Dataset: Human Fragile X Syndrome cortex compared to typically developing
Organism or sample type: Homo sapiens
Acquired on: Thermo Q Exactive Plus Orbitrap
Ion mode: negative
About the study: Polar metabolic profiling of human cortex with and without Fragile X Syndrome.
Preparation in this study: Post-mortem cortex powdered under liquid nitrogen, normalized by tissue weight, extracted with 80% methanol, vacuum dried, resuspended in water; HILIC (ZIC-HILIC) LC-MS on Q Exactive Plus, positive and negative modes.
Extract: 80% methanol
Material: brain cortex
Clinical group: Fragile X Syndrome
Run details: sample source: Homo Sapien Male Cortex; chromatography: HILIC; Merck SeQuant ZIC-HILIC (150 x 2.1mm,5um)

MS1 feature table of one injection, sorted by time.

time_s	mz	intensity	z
673	625.187	2.2e5	1
673	216.909	2.2e5	-
673	83.024	1.3e5	-
673	148.051	1.2e5	-
673	136.051	1.0e5	-
673	120.056	8.8e4	-
673	122.035	8.3e4	-
673	118.040	7.7e4	-
673	121.051	7.7e4	-
673	92.024	7.0e4	-
673	134.035	6.9e4	-
673	150.066	5.7e4	-
673	110.035	5.4e4	-
673	81.044	5.0e4	-
673	149.046	4.9e4	-
673	162.066	4.6e4	-
673	137.035	4.4e4	-
673	124.050	4.4e4	-
673	124.039	4.0e4	-
673	189.077	3.8e4	-
673	144.056	3.8e4	-
673	191.026	3.4e4	-
673	135.030	3.3e4	-
674	114.055	2.1e5	-
674	79.956	1.6e5	-
674	129.018	1.4e5	-
674	216.919	9.9e4	-
674	176.932	4.5e4	-
676	118.941	1.8e5	-
676	187.024	1.3e5	-
676	140.965	1.0e5	-
676	432.971	1.1e5	1
677	158.934	4.6e4	-
679	145.013	3.6e4	-
680	89.020	4.6e4	-
680	86.023	3.4e4	-
682	604.071	2.2e5	1
682	105.045	6.3e4	-
682	130.040	5.4e4	-
682	421.076	3.8e4	-
682	89.026	3.6e4	-
683	462.068	1.0e5	1
683	230.530	7.9e4	-
683	121.051	5.6e4	-
683	124.051	4.2e4	-
683	525.020	3.1e4	-
686	198.917	3.9e4	-
686	432.126	1.8e5	1
687	93.008	3.5e4	-
689	116.071	3.5e5	-
689	132.056	1.8e5	-
689	145.051	1.2e5	-
689	131.035	7.9e4	-
689	125.035	3.2e4	-
689	137.035	3.1e4	-
690	216.135	3.4e5	1
690	252.924	5.7e4	-
692	121.028	2.5e5	-
692	307.081	6.6e4	-
693	81.044	4.3e4	-
695	131.082	3.0e5	-
695	238.898	3.1e4	-
696	118.050	3.4e4	-
696	423.092	4.2e4	-
698	116.071	3.5e5	-
698	128.034	3.4e5	-
698	121.051	4.2e4	-
699	422.088	2.6e5	-
699	162.957	3.6e4	-
701	96.959	1.5e5	-
702	224.916	4.3e4	-
702	124.006	3.5e4	-
702	168.990	3.2e4	-
703	121.028	2.7e5	-
703	123.044	1.7e5	-
703	360.971	6.2e4	-
704	339.992	3.4e4	-
705	418.956	3.2e4	-
705	404.131	1.8e5	1
709	390.116	5.5e4	1
709	94.029	3.1e4	-
711	148.051	9.2e4	-
711	176.941	9.0e4	-
711	134.035	7.5e4	-
711	198.923	5.7e4	-
711	220.899	3.4e4	-
712	159.113	1.9e5	-
712	302.052	6.7e4	-
712	304.061	3.3e4	-
714	114.055	2.2e5	-
714	158.943	5.3e4	-
714	89.020	5.1e4	-
714	105.045	4.1e4	-
714	162.066	3.4e4	-
714	110.035	3.2e4	-
715	96.976	8.6e4	-
715	120.056	6.0e4	-
715	244.167	5.7e4	-
715	189.077	3.3e4	-
715	124.050	3.2e4	-
